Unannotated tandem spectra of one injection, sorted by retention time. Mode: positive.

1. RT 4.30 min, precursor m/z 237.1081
ProductMz	intensity [%]
105.0307	18
117.9543	19
153.0978	20
169.9272	19
175.1557	21
186.0625	18
193.1246	18
194.2492	18
198.0934	29
204.0738	44
205.0873	21
208.0796	22
208.1140	23
221.1258	19
221.2235	19
235.0842	18
235.1309	67
237.1083	100

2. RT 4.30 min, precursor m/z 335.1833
ProductMz	intensity [%]
80.1124	18
100.9507	24
119.0832	19
140.9057	20
155.0733	18
200.1493	13
215.1439	18
215.1789	21
253.1804	13
254.1821	13
288.9985	17
298.1376	15
298.9010	17
317.1331	19
333.1454	18
333.1978	17
333.2472	16
335.1839	100

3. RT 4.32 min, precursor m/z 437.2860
ProductMz	intensity [%]
95.0036	33
113.0602	31
175.0819	36
175.1083	34
191.0858	30
209.1459	32
225.1154	29
256.0098	29
275.1436	30
291.1534	33
305.0815	33
413.0448	31
418.2735	32
435.1885	41
435.2424	51
435.2595	96
435.7542	33
437.2842	100

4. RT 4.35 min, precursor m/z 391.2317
ProductMz	intensity [%]
149.0197	26
189.1103	21
197.9590	25
201.0909	22
203.1301	23
204.1363	19
217.1412	23
231.1244	30
246.1331	19
262.1256	19
268.1274	23
283.8550	25
326.0454	20
337.1829	25
373.1198	22
373.2242	100
374.2268	30
389.2132	19

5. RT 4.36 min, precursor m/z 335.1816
ProductMz	intensity [%]
99.0877	19
122.0312	16
127.0800	14
150.0657	12
161.0915	19
171.0343	13
173.1361	17
182.0824	15
225.1100	41
232.1699	16
278.1963	18
295.1177	16
317.1535	15
317.1732	16
319.2705	21
333.1456	14
333.2091	22
335.1803	100

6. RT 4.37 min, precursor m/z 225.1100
ProductMz	intensity [%]
116.9320	9
120.1129	12
124.1201	10
125.0910	11
127.1170	11
133.1115	11
135.0520	9
143.9558	10
155.1082	11
171.0918	9
174.0830	10
174.1355	12
182.9887	11
191.1716	9
202.0717	11
207.0705	9
207.1317	18
225.1086	100

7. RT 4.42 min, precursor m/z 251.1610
ProductMz	intensity [%]
91.0552	5
118.1253	4
118.8988	4
123.1111	4
153.8516	4
191.0918	4
196.1516	8
197.9985	6
221.0907	6
233.1496	7
234.2188	7
235.1792	5
246.9022	4
247.7379	5
249.1119	6
249.1448	12
249.1873	4
251.1620	100

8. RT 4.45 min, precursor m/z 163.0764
ProductMz	intensity [%]
105.0336	19
121.9720	24
127.0958	12
133.9671	19
135.0890	16
163.0753	100

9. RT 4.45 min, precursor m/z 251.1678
ProductMz	intensity [%]
129.1346	82
133.1069	76
149.0970	59
176.0713	82
199.1146	39
199.2017	100
205.0277	69
214.9107	65
216.0999	90
231.1371	67
244.8765	39
249.1410	76

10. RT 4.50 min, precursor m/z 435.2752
ProductMz	intensity [%]
107.0844	26
111.0397	27
133.1066	27
168.0279	27
191.1628	33
195.0682	28
199.1534	29
207.1358	28
209.0825	33
231.1244	37
315.2427	27
335.1169	35
345.2300	33
365.3669	27
392.1283	27
400.2735	26
417.2946	29
435.2751	100

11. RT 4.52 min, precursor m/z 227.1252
ProductMz	intensity [%]
105.0652	11
111.0082	7
131.0889	12
151.1107	9
158.9912	11
160.8462	9
165.1635	13
181.1700	6
181.8591	7
191.1820	11
205.1211	11
208.1740	9
227.1243	100

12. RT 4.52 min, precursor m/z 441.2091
ProductMz	intensity [%]
95.0191	14
124.1530	12
232.1451	12
238.1515	17
253.0944	12
256.2134	14
261.1137	12
261.1177	26
282.1401	12
307.9385	13
343.0957	12
355.1707	11
394.2554	12
409.1139	13
415.1342	12
439.2608	23
439.2966	13
441.2079	100

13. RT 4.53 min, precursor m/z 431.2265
ProductMz	intensity [%]
107.0843	27
123.0753	28
171.0938	33
191.0251	30
195.0903	37
227.1284	100
244.1288	33
245.0440	35
245.1351	27
261.1142	31
279.1526	33
289.1469	24
351.1647	25
377.1860	24
386.7041	25
413.2125	44
414.2145	27
429.2453	58

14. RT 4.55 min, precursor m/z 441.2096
ProductMz	intensity [%]
160.9878	6
191.0639	6
241.1559	6
257.1065	7
261.1055	10
281.8831	5
291.1278	6
293.1853	8
313.3341	6
348.1469	7
350.0769	6
360.9409	6
387.1431	5
415.3862	6
424.2027	6
438.2840	8
439.2346	6
441.2083	100

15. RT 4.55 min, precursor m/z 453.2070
ProductMz	intensity [%]
157.0125	17
162.0578	21
169.1237	18
195.1017	18
215.0533	19
228.1357	19
262.1092	18
280.3347	17
291.1747	18
296.1886	17
315.1335	34
351.2062	18
368.7953	21
409.5050	22
413.2674	19
433.2608	31
451.2676	44
453.2127	100

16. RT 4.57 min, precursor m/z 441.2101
ProductMz	intensity [%]
109.0626	13
117.9413	16
123.0712	11
143.1044	15
161.0611	12
180.0148	16
237.1547	11
245.0631	14
259.1532	14
261.1017	14
307.1259	12
311.1607	15
349.0984	11
389.2217	12
407.2127	11
416.1129	16
436.2616	13
441.2112	100

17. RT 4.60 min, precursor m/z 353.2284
ProductMz	intensity [%]
116.8738	14
129.1570	12
147.9834	11
153.0574	12
195.0962	12
197.1086	13
198.8982	12
237.8479	11
254.1187	13
273.1139	17
277.7151	12
285.1710	12
303.1970	11
316.1980	14
327.1495	18
351.1803	13
351.2148	22
353.2302	100

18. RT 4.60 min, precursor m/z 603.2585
ProductMz	intensity [%]
156.9303	9
179.0042	11
245.1361	9
261.1056	33
270.0798	10
277.0985	9
333.1746	9
364.8996	8
365.1360	100
365.2053	10
366.1396	12
367.1318	12
367.2094	10
368.1322	9
370.1633	9
438.1260	11
569.2441	10
601.3536	10

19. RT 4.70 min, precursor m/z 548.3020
ProductMz	intensity [%]
183.0532	74
205.1216	57
244.1294	66
265.1439	59
268.2774	54
303.8698	57
323.0979	63
327.1100	54
337.1317	58
361.7546	57
368.1347	58
393.1896	59
395.1143	58
402.2238	62
431.2667	62
441.1308	63
515.2706	95
545.2835	100

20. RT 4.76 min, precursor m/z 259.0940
ProductMz	intensity [%]
103.0715	36
111.0860	30
147.0092	31
154.0266	29
163.1136	26
167.9739	29
171.9308	24
200.9074	21
202.1676	29
207.9733	27
211.1687	29
221.1583	33
225.1454	21
227.0668	25
239.1327	36
243.1661	24
249.0423	18
259.0949	100

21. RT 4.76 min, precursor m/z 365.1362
ProductMz	intensity [%]
92.0759	7
99.9851	9
117.0890	9
121.0985	9
209.0482	8
221.1080	6
259.1378	7
273.0996	8
273.1796	7
311.1431	7
321.9610	7
325.0468	9
331.1902	7
346.2592	9
362.3641	7
363.1488	7
363.2153	17
365.1371	100

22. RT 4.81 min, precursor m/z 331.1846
ProductMz	intensity [%]
91.0531	31
115.0519	32
125.0151	21
128.0600	23
137.0599	25
170.9925	22
177.0925	100
185.0565	26
193.1272	27
196.0926	28
205.1328	26
257.0777	30
259.2011	26
261.1080	30
275.1601	27
275.2063	46
313.2134	27
329.1358	24

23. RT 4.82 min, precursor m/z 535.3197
ProductMz	intensity [%]
99.0479	58
121.0568	66
177.0097	45
221.1553	52
277.1811	46
310.1607	60
315.1263	58
322.1216	48
327.1996	59
339.9365	55
353.1708	59
367.0544	45
377.1864	48
425.1829	45
470.2128	49
520.6331	49
533.1556	53
533.3003	100

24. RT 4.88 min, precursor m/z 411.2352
ProductMz	intensity [%]
105.0776	34
109.0230	30
139.0783	38
175.2137	45
205.0502	38
209.1144	34
217.1600	40
251.1323	36
293.1002	36
319.1352	36
373.2349	40
392.2825	34
401.1863	30
404.2258	30
409.1709	38
409.2373	59
409.2662	57
411.2335	100

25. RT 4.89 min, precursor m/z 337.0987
ProductMz	intensity [%]
119.0853	14
182.8996	10
183.0935	10
196.1345	15
221.0784	14
227.0968	13
238.1119	15
249.1805	11
274.1740	10
276.7837	12
299.1935	12
300.1306	15
302.1788	16
309.2431	15
322.1146	13
335.1767	20
335.2229	21
337.1025	100

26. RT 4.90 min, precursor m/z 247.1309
ProductMz	intensity [%]
92.9487	17
103.0734	27
135.0517	16
189.0908	21
205.9745	26
245.0285	10
245.0986	27
245.1594	20
247.1312	100

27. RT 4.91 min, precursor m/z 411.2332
ProductMz	intensity [%]
75.9701	24
131.0844	30
179.1611	33
181.1204	23
209.0664	27
227.1278	25
249.1740	27
257.0425	30
265.1953	33
277.2141	25
278.1560	32
283.1575	29
293.1783	23
331.8639	27
362.1781	26
392.7987	36
409.2237	25
411.2343	100

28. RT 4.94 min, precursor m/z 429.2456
ProductMz	intensity [%]
123.0843	77
125.0952	82
126.0632	69
159.0993	62
189.1018	65
205.1355	60
225.1542	60
227.1356	74
277.1346	66
291.1032	100
311.0937	68
331.1066	68
383.2444	71
408.7359	63
424.1943	86
427.1951	89
427.2176	92
427.2702	71

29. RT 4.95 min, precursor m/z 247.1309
ProductMz	intensity [%]
111.9751	14
135.0461	29
136.0550	31
156.1906	14
177.9963	16
221.1524	27
238.0443	34
245.1285	27
245.1503	30
247.1308	100

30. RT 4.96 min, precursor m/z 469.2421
ProductMz	intensity [%]
107.0906	23
163.0348	20
184.0589	21
211.0038	21
218.9145	20
223.1489	25
240.1648	22
268.1957	23
279.2095	21
303.1795	22
320.9725	26
334.1342	27
340.9318	22
358.0502	19
387.2450	19
404.2698	19
467.2720	20
469.2393	100

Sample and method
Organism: Homo sapiens
Acquired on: maXis
Material: skin swab
Method: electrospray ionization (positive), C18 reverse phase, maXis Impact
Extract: ethanol-water (1:1)
Clinical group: healthy
Project: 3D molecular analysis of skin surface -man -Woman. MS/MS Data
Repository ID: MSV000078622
